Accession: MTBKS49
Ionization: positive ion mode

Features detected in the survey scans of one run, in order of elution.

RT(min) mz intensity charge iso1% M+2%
0.09 147.932 4.6e1 - - -
0.09 388.839 3.9e1 - - -
0.11 297.086 6.9e1 - - -
0.15 386.840 4.4e1 - - -
0.15 388.845 3.5e1 - - -
0.16 385.840 4.5e1 - - -
0.17 381.837 4.8e1 - - -
0.18 147.945 8.7e1 - - -
0.21 380.845 5.8e1 - - -
0.21 386.845 5.2e1 - - -
0.25 341.815 3.7e1 - - -
0.27 383.841 5.7e1 - - -
0.27 386.840 4.6e1 - - -
0.28 188.976 3.8e1 - - -
0.30 382.842 6.5e1 - - -
0.32 384.845 6.3e1 - - -
0.32 144.962 3.8e1 - - -
0.32 178.992 3.7e1 - - -
0.33 116.955 5.2e1 - - -
0.33 381.845 4.2e1 - - -
0.35 185.988 4.3e1 - - -
0.37 383.846 5.3e1 - - -
0.38 386.843 4.5e1 - - -
0.38 159.967 3.7e1 - - -
0.38 188.979 3.6e1 - - -
0.43 380.839 5.3e1 - - -
0.43 343.816 3.6e1 - - -
0.43 146.958 3.5e1 - - -
0.44 384.843 5.2e1 - - -
0.44 178.993 4.1e1 - - -
0.44 223.066 4.8e1 - - -
0.44 144.963 4.6e1 - - -
0.44 100.960 4.1e1 - - -
0.44 489.744 3.5e1 - - -
0.46 281.053 5.6e1 - - -
0.47 339.817 3.7e1 - - -
0.47 381.836 3.7e1 - - -
0.48 343.809 3.9e1 - - -
0.48 385.842 3.7e1 - - -
0.50 381.842 3.5e1 - - -
0.51 144.966 4.6e1 - - -
0.52 223.063 4.4e1 - - -
0.53 103.964 4.3e1 - - -
0.53 146.957 3.9e1 - - -
0.54 386.842 4.6e1 - - -
0.56 149.934 5.5e1 - - -
0.56 383.840 5.4e1 - - -
0.56 161.969 3.7e1 - - -
0.56 384.839 5.2e1 - - -
0.57 116.953 5.5e1 - - -
0.60 383.844 5.0e1 - - -
0.60 185.989 3.8e1 - - -
0.61 182.966 1.1e2 - - -
0.61 154.968 9.4e1 - - -
0.62 341.815 3.8e1 - - -
0.62 142.990 1.1e2 - - -
0.62 188.980 3.5e1 - - -
0.63 281.049 5.7e1 - - -
0.63 381.842 3.6e1 - - -
0.64 144.961 4.3e1 - - -
0.71 110.680 1.7e2 - - -
0.71 241.998 1.7e2 - - -
0.71 415.877 1.0e2 - - -
0.71 496.910 6.4e1 - - -
0.71 110.550 5.6e1 - - -
0.71 799.794 4.9e1 - - -
0.72 268.946 1.8e2 - - -
0.72 514.884 1.6e2 - - -
0.72 110.766 1.5e2 - - -
0.72 385.919 1.2e2 - - -
0.72 170.067 1.1e2 - - -
0.72 270.945 1.0e2 - - -
0.72 244.004 1.0e2 - - -
0.72 468.882 9.5e1 - - -
0.72 386.920 9.0e1 - - -
0.72 800.808 8.6e1 - - -
0.72 744.809 8.2e1 1 73 -
0.72 329.897 8.1e1 - - -
0.72 515.881 7.7e1 - - -
0.72 560.849 7.5e1 - - -
0.72 286.922 7.2e1 - - -
0.72 730.816 6.9e1 - - -
0.72 410.923 6.6e1 - - -
0.72 484.874 6.6e1 - - -
0.72 498.905 6.4e1 - - -
0.72 516.876 6.4e1 - - -
0.72 153.034 6.1e1 - - -
0.72 100.027 6.0e1 - - -
0.72 263.932 5.6e1 - - -
0.72 115.993 5.4e1 - - -
0.72 844.779 5.4e1 - - -
0.72 898.782 5.0e1 - - -
0.72 780.794 5.0e1 - - -
0.72 732.808 4.8e1 - - -
0.72 412.918 4.7e1 - - -
0.72 959.754 4.5e1 - - -
0.72 502.868 4.5e1 - - -
0.72 116.988 4.4e1 - - -
0.72 876.775 4.4e1 - - -
0.72 667.825 4.3e1 - - -
